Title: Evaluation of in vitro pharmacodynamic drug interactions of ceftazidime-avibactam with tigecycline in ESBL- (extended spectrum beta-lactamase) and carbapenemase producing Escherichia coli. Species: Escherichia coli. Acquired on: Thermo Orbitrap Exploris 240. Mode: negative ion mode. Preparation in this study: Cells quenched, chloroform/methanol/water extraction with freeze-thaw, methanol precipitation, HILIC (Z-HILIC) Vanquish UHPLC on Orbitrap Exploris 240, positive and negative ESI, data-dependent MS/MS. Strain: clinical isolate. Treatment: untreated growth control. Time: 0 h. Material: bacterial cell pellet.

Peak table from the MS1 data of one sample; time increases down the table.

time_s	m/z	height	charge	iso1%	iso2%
1131	134.0361	7.3e4	-	-	-
1131	105.0459	7.2e4	-	-	-
1131	198.0786	7.1e4	-	-	-
1131	108.0204	7.1e4	-	-	-
1132	169.8339	2.7e5	-	-	-
1133	116.9287	7.0e5	-	-	-
1133	61.0183	2.1e6	-	-	-
1133	155.0019	9.1e5	-	-	-
1135	61.0181	2.1e6	-	-	-
1135	141.0171	6.4e5	-	-	-
1138	73.0295	7.1e5	-	-	-
1139	106.0411	1.8e6	1	5	-
1139	145.0521	1.0e5	-	-	-
1140	141.0171	6.2e5	-	-	-
1140	119.0171	2.8e5	-	-	-
1141	61.0182	2.0e6	-	-	-
1141	73.0295	7.2e5	-	-	-
1142	172.9581	3.9e5	-	-	-
1144	106.0412	1.3e6	-	-	-
1144	171.0679	2.0e5	-	-	-
1144	186.0788	1.2e5	-	-	-
1144	198.0787	1.0e5	-	-	-
1144	189.0784	7.8e4	-	-	-
1146	61.0181	2.0e6	-	-	-
1147	83.0251	8.1e5	-	-	-
1147	130.0412	1.4e5	-	-	-
1148	73.0295	7.4e5	-	-	-
1148	119.0171	3.0e5	-	-	-
1148	107.0445	1.3e5	-	-	-
1151	167.8369	3.4e5	-	-	-
1151	61.0181	2.1e6	-	-	-
1151	155.0019	8.6e5	-	-	-
1151	141.0171	6.2e5	-	-	-
1152	183.0678	9.8e4	-	-	-
1152	189.0784	9.1e4	-	-	-
1152	210.0787	8.6e4	-	-	-
1154	73.0295	7.5e5	-	-	-
1156	73.0295	7.5e5	-	-	-
1156	171.0678	2.4e5	1	11	-
1156	213.0896	1.1e5	-	-	-
1156	172.0630	9.1e4	-	-	-
1156	175.0627	7.7e4	-	-	-
1156	173.0835	7.7e4	-	-	-
1156	145.0521	2.4e5	-	-	-
1156	132.0569	2.1e5	-	-	-
1156	131.0365	1.0e5	-	-	-
1156	198.0787	8.7e4	-	-	-
1156	147.0678	8.4e4	-	-	-
1157	65.0146	8.1e5	-	-	-
1157	83.0251	7.4e5	-	-	-
1157	141.0171	6.1e5	-	-	-
1157	65.9986	9.1e4	-	-	-
1158	171.8320	1.3e5	-	-	-
1160	61.0181	2.0e6	-	-	-
1161	109.0408	5.9e5	-	-	-
1161	107.0364	4.6e5	-	-	-
1161	91.0302	4.5e5	-	-	-
1161	145.0521	3.7e5	-	-	-
1161	107.0445	2.8e5	-	-	-
1161	92.0255	2.6e5	-	-	-
1161	124.0518	2.4e5	-	-	-
1161	171.0678	2.2e5	-	-	-
1161	163.0627	2.2e5	-	-	-
1161	157.0521	2.1e5	1	7	-
1161	85.0296	2.1e5	-	-	-
1161	130.0412	2.0e5	-	-	-
1161	120.0568	1.9e5	-	-	-
1161	133.0521	1.8e5	-	-	-
1161	186.0787	1.7e5	-	-	-
1161	159.0678	1.7e5	-	-	-
1161	131.0364	1.6e5	-	-	-
1161	148.0518	1.5e5	-	-	-
1161	118.0412	1.4e5	-	-	-
1161	123.0565	1.4e5	-	-	-
1161	121.0521	1.3e5	-	-	-
1161	110.0361	1.2e5	-	-	-
1161	172.0631	1.1e5	-	-	-
1161	105.0459	1.1e5	-	-	-
1161	122.0361	9.7e4	-	-	-
1161	134.0362	9.6e4	-	-	-
1161	150.0674	9.3e4	-	-	-
1161	138.0674	8.8e4	-	-	-
1161	213.0895	8.1e4	-	-	-
1161	116.0255	7.9e4	-	-	-
1161	162.0675	7.6e4	-	-	-
1161	161.0835	7.6e4	-	-	-
1161	189.0784	7.4e4	-	-	-
1161	225.0895	7.4e4	-	-	-
1161	107.0252	7.3e4	-	-	-
1161	144.0569	7.2e4	-	-	-
1161	146.0725	7.2e4	-	-	-
1161	65.0146	1.6e6	-	-	-
1161	90.0098	1.3e5	-	-	-
1161	66.0098	1.1e5	-	-	-
1161	198.0787	1.0e5	-	-	-
1163	61.0181	2.1e6	-	-	-
1164	73.0295	7.8e5	-	-	-
1164	167.8369	3.7e5	-	-	-
1164	101.0609	4.1e5	-	-	-
1164	107.0364	3.1e5	-	-	-
1164	145.0521	2.7e5	-	-	-
1164	132.0569	2.3e5	-	-	-
1164	107.0445	1.8e5	-	-	-
1164	130.0412	1.7e5	-	-	-
1164	105.0459	1.2e5	-	-	-
1164	131.0365	1.1e5	-	-	-
1164	147.0678	1.1e5	-	-	-
1164	148.0518	1.0e5	-	-	-
1165	171.0678	3.2e5	-	-	-
1165	186.0787	2.3e5	-	-	-
1165	157.0521	1.8e5	-	-	-
1165	163.0627	1.7e5	-	-	-
1165	198.0787	1.6e5	-	-	-
1165	159.0679	1.4e5	-	-	-
1165	172.0631	1.3e5	-	-	-
1165	225.0896	1.2e5	-	-	-
1165	213.0896	1.2e5	-	-	-
1165	173.0835	1.1e5	-	-	-
1165	210.0787	9.7e4	-	-	-
1165	183.0677	9.6e4	-	-	-
1165	189.0784	9.0e4	-	-	-
1165	212.0943	8.6e4	-	-	-
1165	200.0943	8.4e4	-	-	-
1165	216.0893	7.2e4	-	-	-
1167	172.9581	4.1e5	-	-	-
1167	66.0098	2.2e5	-	-	-
1168	83.0251	1.3e6	-	-	-
1168	109.0408	6.5e5	1	5	-
1168	91.0302	5.3e5	-	-	-
1168	107.0364	5.3e5	-	-	-
1168	145.0521	3.7e5	-	-	-
1168	132.0568	3.2e5	-	-	-
1168	124.0518	3.1e5	-	-	-
1168	92.0255	2.8e5	-	-	-
1168	120.0568	2.4e5	-	-	-
1168	133.0521	2.2e5	-	-	-
1168	130.0412	2.2e5	-	-	-
1168	131.0365	2.1e5	-	-	-
1168	118.0412	1.8e5	-	-	-
1168	82.0299	1.8e5	-	-	-
1168	90.0098	1.7e5	-	-	-
1168	105.0459	1.7e5	-	-	-
1168	67.0302	1.6e5	-	-	-
1168	82.0411	1.5e5	-	-	-
1168	136.0518	1.5e5	-	-	-
1168	148.0518	1.5e5	-	-	-
1168	147.0678	1.5e5	-	-	-
1168	97.0408	1.4e5	-	-	-
1168	122.0361	1.3e5	-	-	-
1168	65.9986	1.3e5	-	-	-
1168	121.0521	1.2e5	-	-	-
1168	110.0361	1.2e5	-	-	-
1168	123.0565	1.2e5	-	-	-
1168	116.0256	1.2e5	-	-	-
1168	150.0674	1.1e5	-	-	-
1168	134.0361	1.1e5	-	-	-
1168	95.0252	1.1e5	-	-	-
1168	134.0725	1.0e5	-	-	-
1168	138.0674	1.0e5	-	-	-
1168	144.0569	1.0e5	-	-	-
1168	104.0255	9.7e4	-	-	-
1168	108.0204	8.7e4	-	-	-
1168	107.0252	8.6e4	-	-	-
1168	108.0568	7.3e4	-	-	-
1169	61.0182	2.0e6	-	-	-
1170	171.0679	2.5e5	-	-	-
1170	159.0679	1.8e5	-	-	-
1170	186.0788	1.7e5	-	-	-
1170	163.0628	1.7e5	-	-	-
1170	198.0787	1.1e5	-	-	-
1170	213.0896	9.2e4	-	-	-
1170	225.0895	8.4e4	-	-	-
1171	85.0296	2.3e5	-	-	-
1171	107.0364	2.1e5	-	-	-
1171	145.0522	1.4e5	-	-	-
1171	107.0445	1.1e5	-	-	-
1171	130.0412	9.8e4	-	-	-
1171	133.0521	8.9e4	-	-	-
1171	61.0181	2.1e6	-	-	-
1172	73.0296	8.2e5	-	-	-
1174	101.0609	5.0e5	-	-	-
1175	119.0171	3.3e5	-	-	-
1175	145.0521	2.5e5	-	-	-
1175	133.0521	1.6e5	-	-	-
1175	110.0361	1.1e5	-	-	-
1175	134.0361	1.0e5	-	-	-
1175	66.0098	7.5e4	-	-	-
1175	107.0364	3.8e5	-	-	-
1175	107.0445	2.3e5	-	-	-
1175	131.0365	1.3e5	-	-	-
1175	175.0627	1.0e5	-	-	-
1175	183.0677	8.1e4	-	-	-
1175	184.0632	7.9e4	-	-	-
1176	61.0181	2.1e6	-	-	-
1176	167.8369	4.0e5	-	-	-
1176	119.0171	3.2e5	-	-	-
1178	171.8320	1.6e5	-	-	-
1180	83.0251	1.3e6	-	-	-
1180	155.0019	8.9e5	-	-	-
1180	109.0408	8.5e5	1	5	-
1180	91.0302	6.6e5	-	-	-
1180	107.0364	6.2e5	-	-	-
1180	145.0521	4.9e5	-	-	-
1180	132.0569	4.0e5	-	-	-
1180	107.0445	3.9e5	-	-	-
1180	124.0518	3.5e5	-	-	-
1180	68.0142	3.4e5	-	-	-
1180	92.0255	3.2e5	-	-	-
1180	130.0412	3.1e5	-	-	-
1180	120.0569	2.6e5	-	-	-
1180	118.0412	2.6e5	-	-	-
1180	163.0628	2.5e5	-	-	-
1180	157.0522	2.5e5	1	9	-
1180	131.0365	2.2e5	-	-	-
1180	159.0679	2.1e5	-	-	-
1180	105.0459	2.1e5	-	-	-
1180	82.0299	2.0e5	-	-	-
1180	133.0521	1.9e5	-	-	-
1180	148.0518	1.8e5	-	-	-
1180	147.0678	1.7e5	-	-	-
1180	123.0565	1.7e5	-	-	-
1180	121.0521	1.6e5	-	-	-
1180	65.9986	1.5e5	-	-	-
1180	110.0361	1.5e5	-	-	-
1180	150.0675	1.4e5	-	-	-
1180	134.0362	1.4e5	-	-	-
1180	97.0408	1.4e5	-	-	-
1180	136.0518	1.4e5	-	-	-
1180	138.0674	1.3e5	-	-	-
1180	144.0569	1.3e5	-	-	-
1180	95.0252	1.3e5	-	-	-
1180	122.0361	1.3e5	-	-	-
1180	116.0255	1.2e5	-	-	-
1180	67.0302	1.2e5	-	-	-
1180	66.0098	1.1e5	-	-	-
1180	96.0568	1.0e5	-	-	-
1180	107.0252	9.7e4	-	-	-
1180	146.0725	9.1e4	-	-	-
1180	104.0255	8.9e4	-	-	-
1180	134.0725	8.9e4	-	-	-
1180	161.0835	8.2e4	-	-	-
1180	149.0471	8.2e4	-	-	-
1180	90.0099	7.6e4	-	-	-
1181	61.0182	1.9e6	-	-	-
1181	85.0296	2.3e5	-	-	-
1182	171.0679	3.0e5	-	-	-
1182	186.0788	1.9e5	1	9	-
1182	198.0787	1.3e5	-	-	-
1182	172.0631	1.3e5	-	-	-
1182	173.0836	1.3e5	-	-	-
1182	213.0896	1.1e5	-	-	-
1182	189.0784	9.5e4	-	-	-
1182	185.0836	8.9e4	-	-	-
1182	177.0784	8.9e4	-	-	-
1182	200.0944	8.6e4	-	-	-
1182	212.0944	8.0e4	-	-	-
1182	210.0787	7.6e4	-	-	-
1182	162.0675	7.5e4	-	-	-
1183	167.8369	4.0e5	-	-	-
1184	61.0182	2.1e6	-	-	-
1184	73.0296	8.9e5	-	-	-
1184	66.0098	1.6e5	-	-	-
1185	61.0182	2.0e6	-	-	-
1186	83.0251	1.0e6	-	-	-
1186	119.0171	3.3e5	-	-	-
1188	61.0181	2.0e6	-	-	-
1188	107.0364	3.0e5	-	-	-
1188	145.0521	2.0e5	-	-	-
1188	133.0521	1.3e5	-	-	-
1188	131.0365	8.9e4	-	-	-
1188	147.0678	7.5e4	-	-	-
1189	171.0679	3.4e5	1	14	-
1189	186.0788	2.4e5	-	-	-
1189	198.0787	1.5e5	-	-	-
1189	172.0631	1.4e5	-	-	-
1189	225.0895	1.4e5	-	-	-
1189	213.0896	1.2e5	-	-	-
1189	173.0835	1.2e5	-	-	-
1189	210.0787	1.1e5	-	-	-
1189	175.0628	1.1e5	-	-	-
1189	183.0678	1.0e5	-	-	-
1189	189.0784	9.8e4	-	-	-
1189	200.0944	9.5e4	-	-	-
1189	212.0943	8.7e4	-	-	-
1189	184.0631	8.2e4	-	-	-
1190	61.0182	2.0e6	-	-	-
1191	167.8369	4.7e5	-	-	-
1193	73.0296	9.8e5	-	-	-
1193	83.0252	6.0e5	-	-	-
1193	61.0182	2.0e6	-	-	-
1196	61.0181	2.0e6	-	-	-
1198	73.0296	1.0e6	-	-	-
